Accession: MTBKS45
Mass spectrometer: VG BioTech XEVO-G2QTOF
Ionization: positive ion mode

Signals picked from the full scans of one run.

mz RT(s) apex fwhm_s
186.953 11 8.6e2 1
135.946 37 7.6e2 8
143.959 39 8.7e2 4
129.139 42 8.2e2 2
146.166 42 2.7e3 3
81.522 43 8.8e2 3
268.949 43 1.5e3 3
400.902 43 9.9e2 1
414.884 43 8.6e2 2
143.998 43 7.8e2 2
202.972 43 5.2e3 3
200.938 43 2.6e3 3
152.037 43 1.6e3 4
218.985 43 1.4e3 2
556.860 43 1.3e3 3
125.987 43 9.7e3 4
111.011 43 7.3e3 4
201.975 43 4.6e3 3
224.991 43 4.0e3 3
184.961 43 2.7e3 3
383.931 43 9.3e2 3
128.020 43 1.4e4 4
216.951 43 7.0e3 3
114.988 43 3.4e3 4
312.921 43 2.9e3 3
442.878 43 2.5e3 3
183.964 43 2.3e3 3
398.906 43 1.9e3 3
156.015 43 1.4e3 4
427.903 43 1.2e3 2
284.925 43 9.9e2 3
572.828 43 8.2e2 1
182.963 43 8.1e3 3
214.918 43 7.0e3 3
84.960 43 4.6e3 3
426.901 43 2.3e3 3
382.929 43 1.5e3 3
428.900 43 1.1e3 3
242.001 43 7.7e2 3
115.989 43 7.6e2 3
200.974 43 1.5e4 3
198.940 43 1.5e4 3
132.999 43 3.2e3 4
444.876 43 9.2e2 2
640.889 43 8.3e2 2
344.873 43 8.0e2 2
226.991 43 7.9e2 2
110.009 44 4.4e4 4
223.990 44 1.2e4 3
129.021 44 3.0e3 4
130.018 44 2.4e3 4
86.993 44 2.2e3 4
218.949 44 1.3e3 3
458.858 44 1.2e3 2
255.942 44 8.2e2 1
112.007 44 7.4e3 4
151.036 44 7.2e3 4
153.034 44 1.3e3 3
384.927 44 1.3e3 2
314.919 44 1.2e3 3
399.907 44 8.7e2 2
413.872 44 8.2e2 3
410.922 44 7.6e2 2
328.899 44 2.5e3 3
443.878 44 1.1e3 2
116.986 44 8.0e2 2
225.988 44 3.8e3 3
239.967 44 3.3e3 3
105.004 44 1.1e3 4
203.973 44 9.5e2 3
400.904 44 8.7e2 1
414.878 44 8.2e2 2
130.966 44 2.0e3 3
217.953 44 1.3e3 3
313.921 44 9.9e2 3
66.020 44 8.1e2 1
131.130 44 9.6e3 3
114.104 45 4.4e3 2
338.843 46 9.9e2 2
236.906 46 1.8e3 1
320.867 47 5.6e3 1
336.845 47 3.0e3 1
488.790 47 1.1e3 1
404.831 47 8.0e2 1
358.835 47 8.0e2 2
208.885 48 6.5e3 2
460.769 48 3.7e3 2
290.848 48 2.7e4 2
442.797 48 2.0e3 2
526.759 48 1.9e3 2
294.846 48 1.2e3 2
878.577 48 8.2e2 2
122.925 48 1.9e4 2
274.874 48 2.7e3 2
374.809 48 1.3e3 2
710.658 48 1.1e3 2
458.771 48 8.0e3 2
206.887 48 2.6e4 2
542.732 48 8.2e3 2
544.731 48 4.7e3 2
626.694 48 1.2e3 2
190.913 48 1.2e3 3
546.728 48 1.0e3 2
462.770 48 7.9e2 1
210.884 48 7.7e2 2
189.160 48 2.5e3 2
251.032 48 1.0e3 2
628.699 48 8.5e2 1
794.619 49 1.0e3 2
628.690 49 9.1e2 2
231.989 49 2.1e3 2
175.120 50 2.0e3 2
151.952 50 2.7e3 1
235.914 50 1.2e3 1
156.077 50 1.5e3 3
319.875 50 1.3e3 1
349.893 50 7.6e2 1
104.108 50 7.9e3 4
181.962 50 1.1e3 1
208.973 50 1.3e3 2
249.046 51 9.8e2 2
203.054 51 1.0e3 2
133.062 51 8.7e2 2
219.028 51 2.3e3 2
222.989 51 2.1e3 1
192.056 51 8.5e2 1
381.079 51 2.9e3 4
134.046 51 1.2e3 3
291.976 51 8.3e2 1
195.977 52 9.6e2 1
147.077 52 4.2e3 3
254.020 52 9.0e2 2
280.091 52 8.4e2 1
216.065 52 1.0e3 2
185.033 52 9.5e2 1
74.061 52 7.9e2 2
223.973 52 1.0e3 2
184.074 52 8.4e2 3
280.093 52 1.2e3 2
296.066 53 3.3e4 2
120.066 53 5.9e3 3
102.056 53 4.1e3 3
277.140 53 1.5e3 3
236.993 53 2.5e3 2
553.169 53 4.3e3 2
298.065 53 3.3e3 2
297.070 53 3.9e3 2
132.065 53 1.2e3 2
258.110 53 4.0e4 3
130.050 53 2.2e4 3
148.061 53 2.0e4 2
84.045 53 2.4e3 3
279.047 53 1.1e3 3
515.214 53 1.5e3 1
203.051 53 7.7e2 1
141.960 53 7.8e2 4
131.054 53 1.8e3 3
149.064 54 1.5e3 3
335.074 54 2.6e3 2
373.030 54 1.7e3 2
249.039 54 1.2e3 3
285.014 55 1.1e3 1
247.059 56 2.0e3 3
173.021 56 1.1e3 2
163.058 56 8.5e2 2
255.108 56 1.0e3 2
163.061 57 8.6e2 2
532.223 57 7.3e3 2
455.116 57 9.2e3 2
353.084 57 1.6e3 2
70.066 58 1.4e4 2
399.108 58 1.4e3 1
154.027 58 1.0e3 1
116.071 58 3.8e5 2
231.135 58 2.2e3 1
400.119 58 8.4e2 0
368.164 58 8.0e2 1
71.069 58 9.7e2 2
381.079 58 1.9e4 1
162.076 58 1.6e3 2
800.303 59 9.6e2 1
458.186 59 2.3e4 2
620.240 59 3.6e3 2
325.113 60 8.5e3 3
69.034 60 1.4e3 2
99.045 60 1.3e3 2
163.060 60 2.8e3 3
553.120 60 9.3e2 2
127.039 60 1.4e4 3
85.029 60 5.3e3 3
289.093 60 2.1e3 3
344.084 60 1.1e3 2
145.050 60 7.1e3 3
97.029 60 2.5e3 3
109.029 60 2.0e3 3
505.174 60 9.7e2 2
196.046 60 5.6e3 2
358.098 60 2.6e3 2
271.081 60 1.5e3 3
182.031 60 2.2e3 2
244.094 60 1.0e3 3
118.033 60 8.0e2 2
173.093 60 7.9e2 2
343.124 60 2.1e3 3
115.040 60 8.0e2 3
543.133 61 2.4e3 4
576.102 62 7.9e2 3
72.082 62 1.6e3 3
460.201 62 7.4e3 4
118.087 62 7.3e3 3
275.994 63 1.0e3 4
365.105 65 2.1e3 6
541.141 65 1.3e3 6
396.036 65 1.2e3 8
365.108 65 1.5e3 4
370.085 65 8.8e2 4
370.081 65 8.6e2 1
383.080 66 8.0e2 1
275.995 66 1.0e3 3
275.992 67 1.0e3 2
277.973 69 2.5e3 6
322.971 70 1.3e3 2
175.024 72 1.2e3 4
131.034 72 1.1e3 5
72.082 74 1.5e3 5
182.032 74 1.4e3 3
344.084 74 7.6e2 2
219.099 80 8.8e2 3
344.084 82 1.1e3 4
182.031 83 2.7e3 4
118.033 83 1.0e3 3
133.032 87 1.5e3 5
150.059 88 1.8e3 4
309.094 90 1.2e3 2
186.958 92 8.1e2 1
310.089 92 1.0e3 3
233.060 93 1.5e3 4
162.022 93 1.3e3 5
308.092 93 1.6e4 6
179.049 93 3.7e3 6
158.962 93 1.9e3 25
310.092 93 1.2e3 3
309.095 93 2.3e3 5
113.966 93 8.6e2 1
141.959 94 3.2e3 27
113.964 96 8.9e2 6
186.957 99 8.3e2 3
411.012 101 8.7e2 0
491.976 104 9.3e2 2
129.061 104 1.0e3 2
380.081 104 7.9e2 3
197.050 105 5.0e3 3
396.056 105 7.6e2 3
130.033 105 1.9e3 3
438.056 105 1.1e3 3
196.047 105 4.8e4 3
358.099 105 2.3e4 3
128.054 105 2.8e3 3
164.074 105 2.4e3 3
411.011 105 2.1e3 5
129.037 105 1.5e3 2
325.078 105 1.7e3 2
132.049 105 2.4e3 3
332.135 105 2.3e3 3
198.043 105 5.5e3 3
146.064 105 4.4e3 2
795.149 105 2.5e3 2
276.004 105 8.0e2 2
87.028 105 9.5e2 3
290.135 105 3.8e3 3
130.050 105 3.3e3 2
928.017 105 8.0e2 3
124.040 106 1.4e3 2
161.093 106 8.2e2 2
403.158 106 7.9e2 2
270.098 106 9.4e2 2
211.965 107 1.8e3 3
326.968 107 2.8e3 3
256.962 108 1.0e3 3
228.968 108 2.0e3 3
213.124 108 1.3e4 5
183.085 108 1.8e3 3
165.055 109 1.1e4 2
136.076 109 6.4e3 2
182.082 109 1.5e4 3
123.045 109 1.5e3 2
119.050 109 1.0e3 2
147.045 109 1.8e3 2
166.061 109 1.3e3 2
470.110 110 1.2e3 2
231.085 110 1.5e3 2
145.049 110 7.8e2 2
241.156 112 7.8e2 3
86.097 113 9.2e3 3
132.103 113 2.9e4 3
137.064 116 1.1e3 2
133.106 117 2.3e3 2
583.167 117 9.1e2 2
132.103 117 2.8e4 3
86.097 117 6.9e3 3
372.115 117 2.1e3 2
160.080 117 1.3e3 3
210.063 117 3.1e3 2
215.140 118 2.5e3 2
180.089 121 2.6e3 2
254.162 122 1.3e3 2
195.070 123 8.2e2 2
275.111 124 7.8e2 1
146.061 125 1.3e3 2
141.960 128 1.7e3 26
182.987 128 8.1e2 1
128.952 131 8.6e2 2
226.072 132 4.7e3 3
210.078 132 8.6e2 2
209.045 132 1.9e3 3
180.067 132 1.6e3 2
247.131 136 2.5e3 2
166.087 140 5.5e4 2
103.055 140 1.4e3 3
107.050 140 8.7e2 1
120.082 140 4.6e4 2
149.061 140 2.4e3 2
131.050 140 4.0e3 2
240.051 143 1.8e4 3
182.985 144 7.7e2 2
231.052 147 8.5e2 2
127.040 147 8.3e2 2
220.119 149 2.3e3 2
229.155 152 1.2e3 2
158.082 153 1.2e3 5
128.951 155 9.9e2 8
188.112 158 7.6e2 1
238.095 159 9.6e2 1
229.157 162 1.0e3 2
239.149 162 8.9e2 3
146.061 169 5.1e3 2
159.093 169 2.8e3 2
237.087 169 9.6e2 2
188.071 169 1.1e5 2
205.098 169 2.8e4 2
144.082 169 8.8e2 2
132.082 169 1.1e3 2
192.067 169 8.4e2 3
277.166 170 8.7e2 2
155.034 173 1.3e3 2
180.052 175 1.7e3 2
395.015 175 8.1e2 2
162.041 176 9.4e2 1
110.021 179 1.2e3 5
128.952 181 8.4e2 13
207.066 182 1.3e3 2
111.021 184 1.2e3 9
249.089 185 8.8e2 2
202.127 185 2.0e3 2
252.110 185 2.9e3 2
414.161 185 8.1e2 2
182.986 187 7.7e2 11
207.060 189 2.1e4 3
130.066 189 7.8e3 3
369.112 189 3.9e3 3
331.131 189 9.6e2 3
422.024 190 1.4e3 3
422.027 191 8.5e2 1
141.959 195 1.2e3 20
225.075 202 1.1e3 3
207.065 202 4.2e3 3
225.077 202 1.1e3 2
308.113 204 3.1e3 2
182.986 204 8.3e2 11
469.158 204 1.3e3 2
207.139 205 1.1e3 2
427.122 206 7.8e2 2
207.066 207 1.8e3 3
341.138 207 7.6e2 1
225.076 208 1.0e3 2
116.071 211 8.4e2 3
432.261 212 1.6e3 2
207.139 212 5.6e3 2
208.144 213 8.5e2 1
160.076 215 4.0e3 3
237.069 215 3.9e3 3
399.122 215 1.6e3 3
177.079 215 9.3e2 2
235.181 215 4.4e4 3
237.187 216 1.0e3 2
171.993 217 8.2e2 1
233.084 218 1.2e3 3
207.066 218 9.6e2 3
209.154 218 1.1e3 3
191.143 218 8.2e2 3
325.056 220 4.4e3 3
303.135 220 2.3e3 3
209.045 220 1.1e3 2
182.985 220 8.3e2 4
163.040 221 8.0e2 3
172.097 222 4.5e3 3
128.952 223 1.0e3 7
345.117 225 8.0e2 1
231.051 226 1.1e3 3
127.039 226 1.2e3 3
